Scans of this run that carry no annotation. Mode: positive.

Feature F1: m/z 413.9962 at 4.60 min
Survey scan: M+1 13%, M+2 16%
288.984:100 148.005:10 163.978:7 306.989:7 273.003:5 293.137:2 413.997:2

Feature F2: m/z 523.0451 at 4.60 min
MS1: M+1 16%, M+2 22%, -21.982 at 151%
148.003:100 273.020:58 398.022:29 288.987:14 523.041:4

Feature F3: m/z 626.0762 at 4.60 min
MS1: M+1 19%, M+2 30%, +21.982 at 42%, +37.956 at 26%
251.037:100 376.054:20 126.025:10 148.006:3

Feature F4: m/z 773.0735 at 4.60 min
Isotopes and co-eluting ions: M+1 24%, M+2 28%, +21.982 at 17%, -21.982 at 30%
523.041:100 398.025:16 251.033:13 648.041:4

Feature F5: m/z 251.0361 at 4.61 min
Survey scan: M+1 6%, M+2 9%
126.024:100 108.013:17 44.052:5

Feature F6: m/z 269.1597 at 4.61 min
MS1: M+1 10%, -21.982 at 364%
126.024:100 110.072:26 108.015:18 156.079:11 86.098:4

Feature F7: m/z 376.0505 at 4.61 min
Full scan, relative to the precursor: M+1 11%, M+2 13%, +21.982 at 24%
126.024:100 118.088:9 108.013:3

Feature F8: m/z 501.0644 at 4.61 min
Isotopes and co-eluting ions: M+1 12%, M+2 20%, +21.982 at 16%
126.024:100 251.037:83

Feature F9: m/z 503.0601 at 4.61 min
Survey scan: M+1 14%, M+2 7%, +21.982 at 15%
126.022:100 251.037:81 253.034:31 128.021:24 108.012:3 118.093:3 252.045:3

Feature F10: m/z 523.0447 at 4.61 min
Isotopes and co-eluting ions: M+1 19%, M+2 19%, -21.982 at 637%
148.005:100 273.020:41 398.019:14 253.038:3 126.024:2 128.018:2

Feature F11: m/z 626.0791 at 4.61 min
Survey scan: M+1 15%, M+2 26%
251.037:100 376.046:14 126.022:8

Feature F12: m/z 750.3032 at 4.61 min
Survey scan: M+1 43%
750.300:100 251.037:57 242.059:13 376.054:11 126.024:2 549.242:2 501.060:2 509.256:2 127.035:1 550.250:1

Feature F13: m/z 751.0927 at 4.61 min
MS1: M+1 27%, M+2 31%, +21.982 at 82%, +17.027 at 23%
501.063:100 376.049:87 251.035:48 626.066:5 242.062:5 126.022:4 510.249:2

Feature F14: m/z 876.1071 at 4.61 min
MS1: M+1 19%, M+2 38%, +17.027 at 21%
626.080:100 501.066:56 376.049:14 251.037:12 751.081:9 751.305:6 126.025:3

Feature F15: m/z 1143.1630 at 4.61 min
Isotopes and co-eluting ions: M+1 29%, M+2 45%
1001.112:100 876.094:38 626.069:16 1126.117:11 751.085:9 501.066:6 1018.133:5 938.605:3 1063.589:3 1001.597:2

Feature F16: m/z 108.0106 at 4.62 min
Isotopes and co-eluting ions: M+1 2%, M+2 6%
44.053:100 58.071:100 66.047:100 67.910:100 81.049:100

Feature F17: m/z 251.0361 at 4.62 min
126.024:100 108.014:16 44.053:4

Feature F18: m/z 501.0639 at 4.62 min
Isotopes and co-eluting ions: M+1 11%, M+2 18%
126.024:100 251.037:49 108.013:6

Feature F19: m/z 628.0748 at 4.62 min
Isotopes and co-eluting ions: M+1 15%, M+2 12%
251.037:100 253.034:50 126.022:25 378.046:19 376.054:11 252.040:3

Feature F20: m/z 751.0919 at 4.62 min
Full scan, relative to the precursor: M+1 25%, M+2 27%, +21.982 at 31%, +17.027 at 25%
376.048:100 501.060:89 251.035:48 626.065:6 126.022:6 253.038:4 242.057:3 378.043:2

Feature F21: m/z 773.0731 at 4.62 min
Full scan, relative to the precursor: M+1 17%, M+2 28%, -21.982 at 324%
523.041:100 398.030:22 376.048:10 501.057:7 751.297:5 648.062:5 251.033:4 273.022:4

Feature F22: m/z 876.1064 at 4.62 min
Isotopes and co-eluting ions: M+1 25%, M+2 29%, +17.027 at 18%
626.076:100 501.057:62 523.038:11 376.048:9 751.089:8 251.039:5

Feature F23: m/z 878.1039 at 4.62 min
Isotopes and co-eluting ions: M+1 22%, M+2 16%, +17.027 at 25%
628.071:100 626.065:92 503.050:60 501.060:50 753.070:11 376.051:11 251.035:10 751.077:9 502.057:5 378.051:4 627.068:4 126.028:2

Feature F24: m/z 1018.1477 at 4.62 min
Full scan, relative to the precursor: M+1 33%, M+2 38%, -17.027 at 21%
876.090:100 751.085:65 1001.103:16 626.065:8 813.591:8 501.057:2 251.037:2

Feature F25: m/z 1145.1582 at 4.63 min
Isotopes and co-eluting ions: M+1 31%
1003.100:100 1001.103:56 878.096:36 876.098:26 1128.117:17 753.077:11 1126.135:8 940.607:6 751.081:6 1002.117:5 877.096:5 1001.596:4 1020.133:3 251.042:3 1065.588:3 938.596:2 1018.132:2

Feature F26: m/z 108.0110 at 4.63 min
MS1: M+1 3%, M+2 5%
44.054:100 42.035:50 66.042:43 93.060:43

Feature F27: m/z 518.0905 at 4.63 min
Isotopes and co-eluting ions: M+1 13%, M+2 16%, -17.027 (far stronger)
251.037:100 126.024:29

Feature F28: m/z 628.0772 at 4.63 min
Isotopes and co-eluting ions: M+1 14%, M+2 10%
251.037:100 253.034:34 126.025:24 378.043:7 376.054:7 518.260:4

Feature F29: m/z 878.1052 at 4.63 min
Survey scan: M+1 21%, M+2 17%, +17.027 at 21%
628.064:100 503.062:46 501.053:35 626.069:33 251.039:32 253.034:22 378.051:12 753.066:10 376.040:8 627.072:8 126.024:5 751.089:5 502.067:4 252.040:2

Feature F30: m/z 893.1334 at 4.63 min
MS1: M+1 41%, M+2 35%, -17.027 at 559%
626.069:100 751.085:46 501.063:17 688.582:11 251.035:10 876.098:3 376.046:2 126.024:2

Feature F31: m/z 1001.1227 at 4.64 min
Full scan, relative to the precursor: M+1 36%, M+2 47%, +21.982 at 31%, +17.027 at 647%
751.081:100 626.073:80 876.098:18 501.060:15 688.563:9 813.575:6 251.037:4 376.048:4

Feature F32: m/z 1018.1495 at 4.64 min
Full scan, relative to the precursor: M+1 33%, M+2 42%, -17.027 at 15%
876.098:100 751.081:69 1001.103:12 626.069:10 813.595:10 938.600:2 251.042:2

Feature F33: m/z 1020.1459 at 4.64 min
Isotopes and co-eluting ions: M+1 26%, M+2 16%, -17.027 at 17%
878.096:100 753.077:48 876.094:48 751.081:44 1003.118:16 626.069:9 628.071:9 813.583:9 1001.098:7 815.596:6 752.083:5 251.037:4 501.053:3 877.105:3 126.025:3 814.589:2

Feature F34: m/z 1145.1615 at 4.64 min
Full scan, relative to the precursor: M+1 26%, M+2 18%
1003.104:100 878.096:38 753.077:10 876.098:9 1128.108:9 1001.112:7 751.096:5 940.595:4 1002.121:3 251.037:3 628.054:3 1020.138:2 877.096:2

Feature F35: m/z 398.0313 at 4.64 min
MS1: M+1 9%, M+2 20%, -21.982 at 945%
148.008:100 273.005:15

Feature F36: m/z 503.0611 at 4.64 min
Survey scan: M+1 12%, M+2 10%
126.024:100 251.037:52 253.033:44 128.019:27 148.006:8

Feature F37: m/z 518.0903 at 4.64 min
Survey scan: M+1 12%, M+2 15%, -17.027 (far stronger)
251.037:100 126.024:30

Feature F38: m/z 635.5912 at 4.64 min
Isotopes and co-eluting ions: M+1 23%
251.039:100 126.024:39 626.072:4 518.256:4 376.051:4 501.056:3 628.071:3 503.055:3

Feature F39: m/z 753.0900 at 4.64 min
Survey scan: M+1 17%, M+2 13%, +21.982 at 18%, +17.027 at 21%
503.058:100 376.051:75 378.043:75 501.056:43 251.037:41 253.031:23 126.025:14 628.081:8 626.058:6 377.051:5 502.066:4 128.018:3

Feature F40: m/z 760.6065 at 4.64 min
251.039:100 126.024:89 501.065:59 376.051:43 503.065:40 378.040:31 751.084:23 753.076:22 626.075:20 253.040:16 752.086:13 128.018:9 627.078:9 628.092:9 754.068:9 108.014:6 252.049:6 254.043:6 629.078:6 127.027:3 250.267:3 252.189:3 502.063:3 504.068:3 753.292:3 117.136:3 188.055:3 205.073:3 213.123:3 624.259:3 625.921:3 627.585:3 628.574:3 655.585:3 670.951:3 716.315:3

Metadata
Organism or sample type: Haliotis discus hannai
Acquired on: ABI Sciex 5600 TripleTOF
Treatment: 31 °C acute heat for 3 hours
Material: hepatopancreas
Acclimation: 30 °C for 62 days
Method: positive ion mode, HILIC
Sample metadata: chromatography: HILIC; Acquity UPLC BEH Amide (100 x 2.1mm, 1.7µm); heat exposure: group H exposure to 31°C for 3hours
Dataset: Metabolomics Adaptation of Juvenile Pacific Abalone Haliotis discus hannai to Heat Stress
